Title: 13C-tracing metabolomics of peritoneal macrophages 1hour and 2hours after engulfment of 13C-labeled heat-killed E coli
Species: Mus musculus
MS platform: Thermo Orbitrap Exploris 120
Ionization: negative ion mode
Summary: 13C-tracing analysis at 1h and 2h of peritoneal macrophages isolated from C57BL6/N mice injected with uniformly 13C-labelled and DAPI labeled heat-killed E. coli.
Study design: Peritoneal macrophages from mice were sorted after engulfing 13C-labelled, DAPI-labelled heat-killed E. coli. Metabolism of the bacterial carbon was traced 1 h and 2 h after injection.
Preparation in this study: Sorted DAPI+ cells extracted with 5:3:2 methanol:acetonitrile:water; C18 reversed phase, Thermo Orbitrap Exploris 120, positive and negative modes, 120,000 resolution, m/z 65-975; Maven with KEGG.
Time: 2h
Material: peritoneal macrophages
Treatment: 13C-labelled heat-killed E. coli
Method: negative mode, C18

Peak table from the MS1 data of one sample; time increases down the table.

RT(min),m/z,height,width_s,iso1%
2.64,370.262,3.7e5,8,-
2.64,91.317,3.3e5,5,-
2.64,471.274,2.3e5,5,-
2.64,315.254,1.9e5,11,-
2.64,686.470,1.9e5,4,-
2.64,816.576,1.8e5,4,-
2.64,95.728,1.6e5,2,-
2.64,814.561,1.6e5,2,-
2.64,91.816,1.5e5,8,-
2.64,725.494,1.5e5,2,-
2.64,202.082,1.2e5,4,-
2.64,699.497,1.1e5,3,-
2.64,400.255,1.1e5,2,-
2.64,379.082,8.3e4,7,-
2.64,127.841,7.8e4,2,-
2.64,323.190,2.1e5,2,-
2.64,389.288,1.9e5,2,-
2.64,331.284,1.3e5,6,-
2.64,341.044,1.2e5,2,-
2.64,337.019,1.2e5,2,-
2.64,127.341,1.1e5,4,-
2.64,779.572,1.1e5,4,-
2.64,75.009,9.7e4,4,-
2.65,100.934,1.7e5,12,-
2.65,154.869,1.7e5,12,-
2.65,389.283,1.4e5,10,-
2.65,299.259,1.4e5,3,-
2.65,405.305,8.5e4,3,-
2.65,103.040,1.7e5,14,-
2.65,365.240,1.6e5,6,-
2.65,341.167,1.2e5,5,-
2.65,362.281,1.1e5,4,-
2.66,633.529,4.9e5,2,62
2.66,367.246,4.9e5,23,-
2.66,83.025,4.1e5,3,-
2.66,339.209,3.8e5,2,-
2.66,341.207,2.0e5,2,-
2.66,527.199,9.6e4,4,-
2.66,169.834,1.9e5,4,-
2.66,158.912,1.6e5,6,-
2.66,187.098,1.5e5,10,-
2.66,121.016,1.3e5,3,-
2.66,575.248,1.2e5,2,-
2.66,345.168,1.1e5,4,-
2.66,157.123,9.9e4,2,-
2.66,430.215,8.6e4,2,-
2.67,110.976,1.8e5,15,-
2.67,551.363,1.5e5,8,-
2.67,313.165,1.4e5,5,-
2.67,443.223,1.2e5,1,-
2.67,821.629,1.0e5,1,-
2.67,147.019,1.0e5,3,-
2.67,278.055,9.4e4,4,-
2.67,667.314,9.1e4,3,-
2.67,509.386,2.6e5,1,-
2.67,97.328,2.2e5,5,-
2.67,365.236,1.4e5,4,-
2.67,156.866,1.3e5,7,-
2.67,405.286,1.2e5,3,-
2.67,754.575,1.1e5,2,-
2.68,712.486,2.2e5,8,-
2.68,681.543,1.6e5,2,-
2.68,647.466,1.4e5,16,-
2.68,765.527,1.2e5,11,-
2.68,660.380,1.2e5,8,-
2.68,796.545,1.1e5,3,-
2.68,481.115,9.1e4,2,-
2.68,116.926,3.7e5,5,-
2.68,125.899,1.7e5,13,-
2.68,701.539,1.6e5,2,-
2.68,830.587,9.6e4,4,-
2.69,329.249,4.5e5,2,-
2.69,647.306,4.2e5,13,-
2.69,818.530,1.3e5,4,-
2.69,465.085,1.3e5,1,-
2.69,455.268,1.2e5,4,-
2.69,365.225,1.0e5,2,-
2.69,160.937,2.2e5,2,-
2.69,335.236,1.4e5,2,-
2.69,202.970,1.3e5,6,-
2.69,240.077,1.3e5,2,-
2.69,369.241,1.1e5,1,-
2.69,814.560,1.1e5,4,-
2.69,673.481,1.6e5,11,-
2.69,596.348,1.5e5,5,-
2.69,160.912,1.1e5,4,-
2.69,501.248,9.3e4,2,-
2.69,141.936,8.7e4,4,-
2.69,363.249,8.3e4,3,-
2.69,797.554,7.4e4,4,-
2.70,790.539,2.4e5,11,-
2.70,299.259,2.3e5,2,-
2.70,547.235,1.4e5,2,-
2.70,850.647,1.3e5,2,-
2.70,447.245,2.1e5,6,-
2.71,509.386,2.5e5,3,-
2.71,441.278,1.4e5,2,-
2.71,457.275,7.6e4,2,-
2.71,160.937,1.6e5,4,-
2.71,523.341,1.3e5,11,-
